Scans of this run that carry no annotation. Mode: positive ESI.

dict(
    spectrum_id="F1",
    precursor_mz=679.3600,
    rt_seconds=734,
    mz=[217.1769,228.1381,265.1898,289.3469,337.1128,341.1405,359.2710,363.2516,376.8577,433.2702,435.3063,437.2097,447.2826,449.2655,451.2867,457.3989,461.2671,463.3086,465.2524,479.3592,489.5419,521.5330,549.3978,551.3370,563.0932,577.5573,619.4691,621.6342,635.3247,641.1384,647.4080,648.8104,661.3486,661.9786,662.5823,670.0834],
    rel_int=[0.070,0.092,0.102,0.069,0.077,0.127,0.078,0.152,0.082,0.084,0.074,0.085,0.102,0.086,0.085,0.076,0.071,0.125,0.073,0.071,0.079,0.197,0.255,0.092,0.070,0.118,0.533,0.317,0.113,0.113,0.145,0.078,1.000,0.110,0.388,0.113]
)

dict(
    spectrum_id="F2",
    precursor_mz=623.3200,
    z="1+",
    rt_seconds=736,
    mz=[147.1171,148.1205,189.1640,244.9978,295.1101,296.1129,321.0291,377.0916,378.0957,433.1545,434.1579,435.1603,623.3173],
    rel_int=[0.058,0.030,0.024,0.055,0.026,0.026,0.023,0.057,0.055,0.335,0.514,0.116,1.000]
)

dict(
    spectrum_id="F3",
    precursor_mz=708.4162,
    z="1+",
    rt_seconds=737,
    mz=[184.0863,215.0312,323.2503,342.2272,343.1474,348.1398,365.9714,393.3815,404.8627,406.4202,410.2136,447.4001,448.5324,449.5043,476.0352,480.0121,538.5898,563.0068,568.4297,578.4159,592.3262,607.7830,613.4329,621.4594,622.3790,633.4408,648.5474,650.4550,661.6063,664.3780,672.7786,673.4948,676.5807,689.6518,690.2872,691.4854],
    rel_int=[0.064,0.063,0.085,0.080,0.089,0.110,0.094,0.095,0.092,0.062,0.082,0.084,0.075,0.069,0.093,0.133,0.068,0.075,0.099,0.104,0.065,0.080,0.078,1.000,0.073,0.062,0.155,0.159,0.085,0.082,0.140,0.128,0.082,0.100,0.095,0.472]
)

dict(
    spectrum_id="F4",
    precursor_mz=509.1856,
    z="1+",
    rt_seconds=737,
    mz=[223.0511,279.1208,397.0460,453.1267,509.1782],
    rel_int=[0.114,0.091,0.042,1.000,0.594]
)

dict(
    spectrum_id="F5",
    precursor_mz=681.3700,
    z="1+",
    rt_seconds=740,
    mz=[262.2674,423.4088,437.1186,500.5360,519.4073,523.4098,549.5101,551.2970,567.3975,593.3475,621.2913,622.4528,639.4255,662.5650,663.4622,664.4174],
    rel_int=[0.040,0.041,0.050,0.128,0.056,0.041,0.055,0.068,0.048,0.056,0.304,1.000,0.123,0.055,0.103,0.055]
)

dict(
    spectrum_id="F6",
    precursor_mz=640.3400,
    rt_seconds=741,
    mz=[388.2832,433.2419,434.1614,584.2877,605.4143,622.1863,623.4832],
    rel_int=[0.047,0.053,0.099,0.178,0.074,0.097,1.000]
)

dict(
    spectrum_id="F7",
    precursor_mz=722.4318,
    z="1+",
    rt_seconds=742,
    mz=[165.2031,173.2114,184.2145,235.1536,271.1363,275.2756,306.3793,335.1970,362.2859,379.2675,407.2401,435.4099,462.3712,478.4232,487.2702,534.5568,536.2312,549.3119,559.2356,566.5094,592.3718,618.5719,621.4664,622.3081,659.5286,661.6492,662.5742,663.3895,664.2609,676.9669,677.8736,686.7808,687.4768,704.3371,705.5225,714.1299],
    rel_int=[0.060,0.086,0.069,0.078,0.092,0.054,0.055,0.057,0.059,0.058,0.071,0.064,0.063,0.075,0.067,0.082,0.091,0.066,0.061,0.069,0.067,0.070,0.094,0.082,0.059,0.168,0.140,0.095,0.130,0.072,0.056,0.118,0.146,0.409,1.000,0.084]
)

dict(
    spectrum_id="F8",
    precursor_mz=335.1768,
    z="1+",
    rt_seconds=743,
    mz=[213.2342,223.1418,243.2105,271.2138,275.2215,277.1892,279.1161,281.1917,305.2473,317.2766,318.2005],
    rel_int=[0.055,0.209,0.483,0.321,0.043,0.161,1.000,0.086,0.046,0.232,0.044]
)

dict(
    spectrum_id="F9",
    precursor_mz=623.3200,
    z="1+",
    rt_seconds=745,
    mz=[147.1170,148.1204,244.9977,295.1098,296.1123,321.0311,377.0920,378.0955,433.1544,434.1577,435.1605,510.1884,566.2520,623.3171],
    rel_int=[0.052,0.022,0.040,0.021,0.020,0.024,0.041,0.041,0.244,0.402,0.116,0.022,0.020,1.000]
)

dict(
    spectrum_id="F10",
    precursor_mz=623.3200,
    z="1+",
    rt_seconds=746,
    mz=[241.2365,242.2156,271.1977,272.2101,273.2224,335.1799,336.2097,337.1873,433.1572,434.1721,510.2624,511.2167,566.3556,567.2925,623.3150],
    rel_int=[0.044,0.057,0.061,0.089,0.055,0.057,0.087,0.065,0.050,0.084,0.146,0.270,0.366,0.988,1.000]
)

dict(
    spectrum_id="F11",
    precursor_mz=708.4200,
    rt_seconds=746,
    mz=[296.2433,366.0800,392.4546,394.3796,396.9503,416.3560,422.4518,429.2282,436.4827,464.5618,479.2289,490.3707,517.4456,531.4645,550.4450,571.2966,578.5585,579.5872,587.1921,593.5317,606.3895,620.8398,621.4980,629.2886,634.5778,646.5488,647.7014,648.5479,650.5835,654.6102,663.2737,664.4401,672.3337,673.4794,690.6422,691.5966],
    rel_int=[0.137,0.158,0.142,0.162,0.193,0.147,0.165,0.162,0.142,0.191,0.160,0.143,0.252,0.156,0.299,0.176,0.230,0.144,0.213,0.143,0.161,0.324,0.918,0.234,0.386,0.400,0.200,0.303,0.415,0.144,0.382,0.144,0.183,0.365,1.000,0.484]
)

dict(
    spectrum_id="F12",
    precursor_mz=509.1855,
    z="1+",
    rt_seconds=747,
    mz=[223.0052,279.0701,397.0129,453.0915,509.1805],
    rel_int=[0.130,0.090,0.046,1.000,0.648]
)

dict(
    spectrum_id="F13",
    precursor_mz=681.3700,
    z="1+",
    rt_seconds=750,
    mz=[225.0677,262.2402,295.2833,309.2437,323.2030,363.2087,365.1970,379.1588,390.9715,393.1149,407.2180,409.2751,421.1450,437.2970,451.2993,453.2231,477.1465,479.1635,493.2236,495.2651,500.4971,501.4944,518.5255,519.4852,549.3329,551.3093,593.3646,605.1315,607.4008,621.2029,622.3416,623.3254,645.4877,663.3515,664.3937,672.8214],
    rel_int=[0.184,0.756,0.240,0.194,0.190,0.176,0.172,0.247,0.226,0.192,0.201,0.247,0.216,0.284,0.195,0.168,0.231,0.224,0.328,0.234,0.785,0.571,0.273,0.304,0.272,0.771,0.420,0.211,0.337,0.729,0.571,0.418,0.170,1.000,0.473,0.422]
)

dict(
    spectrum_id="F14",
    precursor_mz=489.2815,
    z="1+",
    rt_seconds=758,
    mz=[223.0832,225.0693,245.1244,255.1119,283.1419,299.1710,301.1107,317.1464,329.1718,335.2388,341.2281,357.3032,359.0459,375.1328,377.2209,379.2188,385.2934,387.3570,401.1270,413.2688,415.1799,425.3556,427.4581,428.4427,429.2712,431.1781,433.1646,443.3491,444.4133,445.2048,453.3609,454.3006,471.3050,472.2874,478.0222,480.8559],
    rel_int=[0.041,0.040,0.043,0.062,0.077,0.042,0.045,0.201,0.072,0.053,0.048,0.043,0.165,0.075,0.319,0.045,0.054,0.043,0.146,0.054,0.134,0.046,0.051,0.058,0.196,0.118,0.091,0.057,0.058,0.102,0.150,0.129,1.000,0.509,0.046,0.491]
)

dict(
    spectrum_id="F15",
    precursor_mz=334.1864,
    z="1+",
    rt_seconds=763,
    mz=[97.1288,99.1018,101.1253,109.1069,113.0275,115.0384,121.0667,123.1427,125.1248,131.1395,139.1754,140.9193,149.0633,155.0278,157.1254,161.0857,167.0737,169.1203,171.1118,187.1111,215.2224,222.1710,234.1951,257.1803,271.0559,272.2040,274.0789,275.0653,276.0958,288.2577,298.2852,299.2199,306.1889,316.2445,317.1784,325.8813],
    rel_int=[0.342,0.192,0.335,0.170,0.293,0.240,0.061,0.155,0.054,0.085,0.096,0.079,0.151,0.062,0.163,0.062,0.175,0.203,0.227,0.127,0.112,0.051,0.051,0.057,0.059,0.052,0.111,0.050,0.050,0.106,0.132,0.222,0.081,0.754,1.000,0.050]
)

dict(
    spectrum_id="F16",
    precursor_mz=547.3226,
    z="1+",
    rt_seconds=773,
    mz=[177.2075,183.1881,237.2676,269.1796,319.2841,415.3063,417.3513,419.3304,433.3524,445.2162,447.3366,459.1844,471.1991,473.3715,485.3615,487.2775,489.3051,501.3448,503.3875,511.4790,512.3813,528.5375,529.4454,530.3371,538.3073],
    rel_int=[0.051,0.043,0.050,0.042,0.067,0.051,0.134,0.041,0.055,0.046,0.047,0.078,0.061,0.047,0.080,0.199,0.154,0.067,0.127,0.052,0.058,0.215,1.000,0.481,0.061]
)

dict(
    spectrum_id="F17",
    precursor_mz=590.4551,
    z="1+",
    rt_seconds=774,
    mz=[417.1906,460.2753,513.3206,530.3235,532.6230,555.2891,572.3038,573.3343,582.1025],
    rel_int=[0.053,0.085,0.074,0.080,0.073,0.175,0.372,1.000,0.064]
)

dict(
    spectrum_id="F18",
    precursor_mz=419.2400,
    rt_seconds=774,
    mz=[99.1233,113.1523,123.1174,127.0799,139.1607,149.0582,151.1676,153.0648,195.1632,261.1751,275.1076,277.0815,289.2136,291.2926,293.1440,305.2792,307.1839,313.3504,321.2089,331.2733,333.2263,337.3018,341.0976,345.3060,357.2244,359.2502,361.3106,363.2452,373.3429,375.2211,377.2607,383.2865,384.2876,391.2292,401.3164,402.2423],
    rel_int=[0.052,0.049,0.062,0.405,0.052,0.065,0.043,0.043,0.050,0.050,0.385,0.044,0.086,0.048,0.394,0.077,0.045,0.044,0.045,0.072,0.042,0.044,0.052,0.060,0.045,0.255,0.106,0.267,0.100,0.062,0.072,0.114,0.054,0.071,1.000,0.310]
)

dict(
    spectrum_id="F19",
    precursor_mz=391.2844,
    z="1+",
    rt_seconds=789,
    mz=[71.0875,99.1095,111.0928,113.0627,115.0318,123.0120,127.0031,141.0485,149.0127,149.9801,157.1583,167.0238,168.0640,171.1102,245.1416,261.2503,262.2013,279.2028,280.2054,329.2157,332.1614,356.4074,357.2005,374.2942,375.1965,384.2722,391.2888],
    rel_int=[0.134,0.133,0.052,0.432,0.067,0.037,0.043,0.045,0.818,0.367,0.092,0.131,0.054,0.037,0.042,0.099,0.155,0.435,0.769,0.060,0.099,0.073,0.181,0.457,0.501,0.065,1.000]
)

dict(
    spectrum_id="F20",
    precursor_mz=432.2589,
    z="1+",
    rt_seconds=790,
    mz=[123.1573,141.0628,261.1517,275.1662,289.1526,293.2483,303.0641,313.2152,319.1489,321.0502,323.0920,329.1756,331.2562,333.3543,345.3072,370.3342,371.1817,373.1239,373.8608,375.2300,387.2214,389.1970,397.4042,398.3626,414.7048,415.3425,416.2690],
    rel_int=[0.053,0.052,0.040,0.056,0.090,0.048,0.056,0.068,0.052,0.110,0.097,0.050,0.052,0.064,0.100,0.054,0.048,0.124,0.047,0.099,0.105,0.081,0.159,0.138,0.087,0.939,1.000]
)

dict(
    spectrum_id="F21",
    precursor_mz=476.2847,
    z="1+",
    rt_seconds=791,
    mz=[113.1078,255.1147,281.0800,289.1448,305.1865,307.2392,345.1103,347.3193,363.2398,377.2223,389.2094,403.4545,413.5049,415.4318,416.6589,417.3681,419.1922,420.1180,421.2190,431.3479,433.3068,435.3543,441.2300,442.2390,458.4164,459.3380,460.2771,468.9492],
    rel_int=[0.042,0.043,0.050,0.052,0.047,0.049,0.042,0.085,0.050,0.093,0.124,0.077,0.044,0.063,0.090,0.282,0.215,0.046,0.056,0.139,0.057,0.043,0.186,0.083,0.113,1.000,0.673,0.111]
)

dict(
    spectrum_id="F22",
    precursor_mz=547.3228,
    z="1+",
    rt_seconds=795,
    mz=[123.0965,285.1642,359.2046,401.2982,403.1631,415.2176,417.2783,459.3273,471.2998,473.1391,485.3674,487.2082,489.1974,501.2406,503.2903,511.2141,512.2925,528.5222,529.4396,530.3315,542.0694],
    rel_int=[0.055,0.048,0.052,0.045,0.064,0.042,0.222,0.159,0.076,0.106,0.055,0.176,0.167,0.066,0.100,0.058,0.149,0.252,1.000,0.439,0.044]
)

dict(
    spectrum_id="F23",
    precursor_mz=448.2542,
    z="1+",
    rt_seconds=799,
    mz=[97.1262,99.0338,101.1230,111.1080,113.1188,115.1270,123.0138,125.0735,137.0583,141.1794,157.1075,169.0853,179.1649,187.1239,204.1504,223.2322,227.2068,229.0660,243.1923,289.2339,290.1516,301.2347,308.2718,318.2098,371.1883,385.1674,388.2821,395.2119,397.4246,403.2721,413.0169,429.3642,430.2938,431.2181,432.1116,440.0240],
    rel_int=[0.128,0.184,0.104,0.086,0.162,0.199,0.136,0.066,0.071,0.273,0.126,0.243,0.066,0.118,0.159,0.068,0.080,0.066,0.076,0.136,0.178,0.061,0.075,0.287,0.109,0.139,0.096,0.063,0.096,0.166,0.525,0.073,0.531,1.000,0.106,0.062]
)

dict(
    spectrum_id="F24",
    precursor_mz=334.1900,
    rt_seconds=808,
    mz=[97.1309,109.1462,111.0805,113.1251,115.1216,123.1513,131.1729,141.1751,143.1349,149.0831,155.1966,157.1352,167.1856,169.2074,171.2055,183.2153,204.0424,215.1955,234.2583,271.1891,274.1788,276.2309,278.2533,288.2723,289.2549,292.1507,298.2954,299.2144,306.2943,316.2262,317.2178],
    rel_int=[0.190,0.125,0.114,0.191,0.199,0.083,0.048,0.103,0.049,0.091,0.113,0.152,0.123,0.210,0.202,0.051,0.104,0.144,0.041,0.058,0.102,0.048,0.046,0.060,0.043,0.040,0.066,0.165,0.042,0.671,1.000]
)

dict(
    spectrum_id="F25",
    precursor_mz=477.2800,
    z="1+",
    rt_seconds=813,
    mz=[123.0465,157.0223,291.1839,347.2237,363.2611,365.2456,377.3036,389.2685,403.2600,415.4795,417.3035,419.4005,420.4670,421.3928,431.3383,433.2310,435.3279,441.3159,442.3333,458.3350,459.3180,460.2956,468.8882],
    rel_int=[0.065,0.042,0.043,0.102,0.077,0.041,0.060,0.122,0.066,0.072,0.236,0.160,0.040,0.066,0.089,0.085,0.052,0.147,0.091,0.140,1.000,0.592,0.104]
)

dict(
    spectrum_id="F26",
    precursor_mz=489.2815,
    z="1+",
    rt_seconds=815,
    mz=[123.1153,177.1741,207.0356,211.1194,269.1351,271.1906,293.2816,297.1785,299.2510,317.0025,329.1365,331.2297,341.2762,343.1562,357.1622,359.2651,373.2300,377.0949,378.1349,389.2081,401.1488,407.2271,415.4355,429.3271,431.3143,433.2658,443.4092,445.1692,453.3596,454.2661,470.4709,471.3536,472.2694,480.7663],
    rel_int=[0.060,0.047,0.047,0.046,0.059,0.043,0.046,0.047,0.069,0.242,0.049,0.040,0.051,0.066,0.044,0.092,0.059,0.326,0.050,0.059,0.183,0.041,0.052,0.208,0.068,0.131,0.072,0.133,0.082,0.112,0.131,1.000,0.482,0.729]
)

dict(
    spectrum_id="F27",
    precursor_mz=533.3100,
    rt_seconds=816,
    mz=[195.0799,271.1301,289.2171,293.1449,327.2999,329.2304,343.3029,347.2099,349.2752,363.3152,401.2825,403.3554,415.2619,415.9321,417.3011,419.3208,431.2905,433.3178,435.2062,445.4076,457.3279,459.4384,473.3003,474.0055,475.2801,487.3922,489.3747,491.4818,497.3827,498.3871,514.4697,515.4150,516.3469,524.7502,525.4180,527.5750],
    rel_int=[0.082,0.090,0.068,0.059,0.089,0.052,0.115,0.056,0.054,0.054,0.057,0.237,0.065,0.067,0.072,0.094,0.061,0.069,0.070,0.234,0.083,0.086,0.363,0.121,0.341,0.091,0.100,0.076,0.193,0.198,0.119,1.000,0.570,0.640,0.174,0.105]
)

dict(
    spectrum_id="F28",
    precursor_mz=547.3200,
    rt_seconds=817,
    mz=[255.1155,265.3051,287.2315,343.2167,359.2614,360.9990,386.9386,403.2684,417.2630,447.3956,459.4089,471.3875,473.3706,485.4477,487.2605,488.6827,489.3716,501.4238,503.2360,511.3785,512.4119,528.5963,529.5079,530.3613,539.0869],
    rel_int=[0.043,0.052,0.041,0.048,0.040,0.042,0.046,0.066,0.231,0.044,0.128,0.060,0.075,0.044,0.274,0.042,0.159,0.073,0.118,0.063,0.151,0.272,1.000,0.443,0.054]
)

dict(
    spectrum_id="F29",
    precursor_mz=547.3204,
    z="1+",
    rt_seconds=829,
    mz=[305.2238,341.2160,343.2244,347.2536,359.3070,361.2834,391.3908,403.3295,415.2905,417.2805,419.3359,443.3300,447.2990,449.1411,453.2466,459.3695,471.3267,473.4210,484.2513,485.3118,487.4125,489.2644,501.3600,503.3663,511.3822,512.2603,528.4242,529.4259,530.3503,536.4124,538.4070],
    rel_int=[0.047,0.046,0.041,0.044,0.042,0.045,0.041,0.096,0.046,0.211,0.042,0.048,0.047,0.042,0.041,0.115,0.075,0.089,0.048,0.064,0.170,0.124,0.063,0.112,0.079,0.088,0.188,1.000,0.546,0.065,0.056]
)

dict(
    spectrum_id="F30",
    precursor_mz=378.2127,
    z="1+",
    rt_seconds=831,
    mz=[89.0576,97.0996,99.0749,101.1023,113.1346,115.1578,123.0906,125.1122,131.1226,137.1153,139.0049,141.0695,142.1322,143.0997,153.0966,155.1684,157.1270,159.1438,171.1826,188.1079,218.9803,231.2404,248.1550,274.2875,287.0793,290.0600,301.2643,316.3302,318.0417,319.1909,332.3069,333.2504,342.3446,343.1481,360.3217,361.2346],
    rel_int=[0.062,0.378,0.452,0.358,0.432,0.514,0.340,0.129,0.115,0.104,0.101,0.405,0.126,0.108,0.085,0.110,0.413,0.154,0.069,0.058,0.079,0.074,0.445,0.059,0.096,0.111,0.064,0.062,0.338,0.063,0.079,0.080,0.131,0.224,1.000,0.739]
)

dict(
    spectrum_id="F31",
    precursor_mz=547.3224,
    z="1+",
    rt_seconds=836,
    mz=[177.2038,181.0563,227.1706,238.9797,257.2411,263.1959,303.1776,341.2123,343.2805,345.2799,359.3064,361.3201,397.2637,407.2350,415.0750,417.1381,419.2163,431.1147,443.4475,453.3485,459.3812,471.3538,473.3574,485.5279,487.3075,488.5187,489.3227,501.4316,503.2944,505.3644,511.3390,512.4040,528.7092,529.4432,530.3383,538.9863],
    rel_int=[0.049,0.050,0.049,0.045,0.052,0.046,0.059,0.094,0.051,0.052,0.071,0.070,0.047,0.047,0.046,0.325,0.057,0.053,0.054,0.050,0.151,0.072,0.091,0.065,0.196,0.047,0.239,0.051,0.144,0.047,0.138,0.205,0.309,1.000,0.624,0.062]
)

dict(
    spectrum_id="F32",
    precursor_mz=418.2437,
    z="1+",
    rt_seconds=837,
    mz=[109.1014,149.0236,360.8391],
    rel_int=[0.040,0.448,1.000]
)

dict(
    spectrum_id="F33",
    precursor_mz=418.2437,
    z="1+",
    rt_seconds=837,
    mz=[71.0663,123.1356,127.1234,140.9896,149.0687,261.2744,275.1278,289.1871,293.2502,307.1957,319.3326,331.3562,359.1787,361.2623,363.2614,373.3449,375.2548,383.3136,384.3444,401.2747,402.2620],
    rel_int=[0.089,0.056,0.716,0.063,0.152,0.115,1.000,0.112,0.243,0.074,0.043,0.080,0.116,0.079,0.150,0.064,0.057,0.067,0.055,0.551,0.230]
)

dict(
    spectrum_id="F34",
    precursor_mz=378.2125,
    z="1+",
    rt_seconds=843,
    mz=[83.1093,95.0443,97.0117,99.0386,101.0373,113.0278,115.0968,123.1458,125.1274,137.1090,141.1434,151.1375,157.1079,159.1757,165.1082,171.1563,187.0435,195.1840,206.2355,227.1523,231.1055,248.1276,278.3200,285.2171,290.3103,311.2259,316.2357,317.1601,318.1972,320.2232,332.1988,336.2945,343.2350,360.2916,361.1589,370.0471],
    rel_int=[0.059,0.107,0.262,0.717,0.171,0.453,0.467,0.328,0.055,0.089,0.280,0.116,0.376,0.050,0.052,0.168,0.050,0.058,0.048,0.055,0.112,0.313,0.089,0.085,0.081,0.049,0.066,0.075,0.233,0.125,0.062,0.046,0.134,1.000,0.701,0.053]
)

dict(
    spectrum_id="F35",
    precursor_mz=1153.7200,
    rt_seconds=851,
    mz=[367.2507,547.3162,561.4755,611.4335,623.5778,625.5349,682.0850,729.4238,775.8481,777.1884,829.6119,833.9988,835.3359,839.6675,863.6805,907.7723,945.9125,961.4308,981.7069,997.9510,1021.0045,1023.8616,1029.5309,1048.6002,1055.8806,1058.5632,1068.9619,1072.7103,1093.0303,1095.6241,1097.1599,1109.1417,1121.9241,1135.6211,1144.6179,1145.2820],
    rel_int=[0.538,0.330,0.421,0.323,0.321,0.435,0.374,0.335,0.315,0.458,0.611,0.568,0.777,0.474,0.309,0.649,0.407,0.371,0.405,0.496,0.304,1.000,0.316,0.571,0.831,0.699,0.316,0.520,0.452,0.487,0.933,0.484,0.333,0.822,0.338,0.367]
)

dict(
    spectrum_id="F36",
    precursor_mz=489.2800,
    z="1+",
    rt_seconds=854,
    mz=[123.0794,255.0573,283.0624,299.2327,301.0749,317.1338,327.3018,328.2721,335.1264,357.2071,359.1928,377.1917,389.3476,401.3711,413.3260,415.2174,427.1866,428.6574,429.3311,431.2094,443.4006,445.2321,453.3369,454.2588,471.2719,472.2493,477.7724,480.8542],
    rel_int=[0.062,0.043,0.087,0.041,0.045,0.218,0.255,0.308,0.044,0.040,0.111,0.262,0.062,0.134,0.049,0.073,0.041,0.066,0.133,0.176,0.072,0.105,0.080,0.088,1.000,0.359,0.043,0.728]
)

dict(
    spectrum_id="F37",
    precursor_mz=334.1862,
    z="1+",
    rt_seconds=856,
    mz=[95.1077,99.1249,101.1288,111.1336,113.1029,115.1143,123.0293,125.1157,139.1017,141.1349,149.1316,156.9386,167.1860,169.0702,171.1585,176.0876,204.1733,215.1768,218.0170,243.2068,246.2820,257.2776,258.8155,267.0865,271.2436,274.2077,276.2329,289.3381,299.2829,306.3078,316.2263,317.2681],
    rel_int=[0.042,0.185,0.186,0.113,0.153,0.238,0.105,0.100,0.044,0.053,0.083,0.147,0.079,0.212,0.202,0.045,0.103,0.133,0.049,0.101,0.047,0.047,0.051,0.048,0.105,0.186,0.078,0.083,0.203,0.093,0.540,1.000]
)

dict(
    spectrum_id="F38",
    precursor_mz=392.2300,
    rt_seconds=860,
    mz=[71.0703,97.0859,99.0835,101.0942,109.0923,113.1280,115.0649,127.0766,148.9957,150.0526,157.1213,167.0550,168.1467,169.1209,185.2215,261.2151,262.1717,277.8608,279.2387,280.1206,305.2330,321.1656,329.3199,332.1458,334.3262,335.3527,341.2168,348.9376,350.9979,356.2427,357.1383,374.2885,375.2381,377.9415],
    rel_int=[0.126,0.047,0.134,0.057,0.079,0.413,0.051,0.090,1.000,0.427,0.104,0.176,0.041,0.043,0.056,0.071,0.160,0.044,0.358,0.872,0.079,0.072,0.079,0.059,0.127,0.045,0.047,0.067,0.060,0.091,0.083,0.468,0.648,0.045]
)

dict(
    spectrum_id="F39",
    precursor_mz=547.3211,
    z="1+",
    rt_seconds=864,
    mz=[123.0830,210.1140,211.1222,262.2563,264.3163,267.1043,281.0255,305.1451,347.2402,357.2853,359.3477,361.2372,415.3514,417.2417,419.3127,435.2852,447.2510,459.3543,471.2535,473.4805,487.2182,489.2652,503.4317,511.5078,512.3844,517.1710,528.3729,529.3745,530.3931,538.3389,538.9555],
    rel_int=[0.052,0.056,0.053,0.091,0.040,0.058,0.051,0.063,0.045,0.055,0.044,0.054,0.066,0.198,0.064,0.056,0.080,0.157,0.079,0.055,0.280,0.150,0.077,0.125,0.095,0.052,0.229,1.000,0.548,0.073,0.050]
)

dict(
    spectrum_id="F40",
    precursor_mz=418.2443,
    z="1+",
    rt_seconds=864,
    mz=[97.0635,123.0811,123.1170,129.8317,137.0812,149.0235,242.9568,261.0696,263.9062,285.8753,295.3148,296.1259,302.7984,344.7377,359.1879,360.8396,363.1693,413.7424],
    rel_int=[0.061,0.080,0.049,0.044,0.065,0.594,0.046,0.043,0.048,0.044,0.048,0.043,0.044,0.042,0.057,1.000,0.064,0.045]
)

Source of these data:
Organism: Homo sapiens
Mass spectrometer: LTQ Velos ETD
Method: LC-MS/MS lipidomics positive mode
Material: blood plasma
Clinical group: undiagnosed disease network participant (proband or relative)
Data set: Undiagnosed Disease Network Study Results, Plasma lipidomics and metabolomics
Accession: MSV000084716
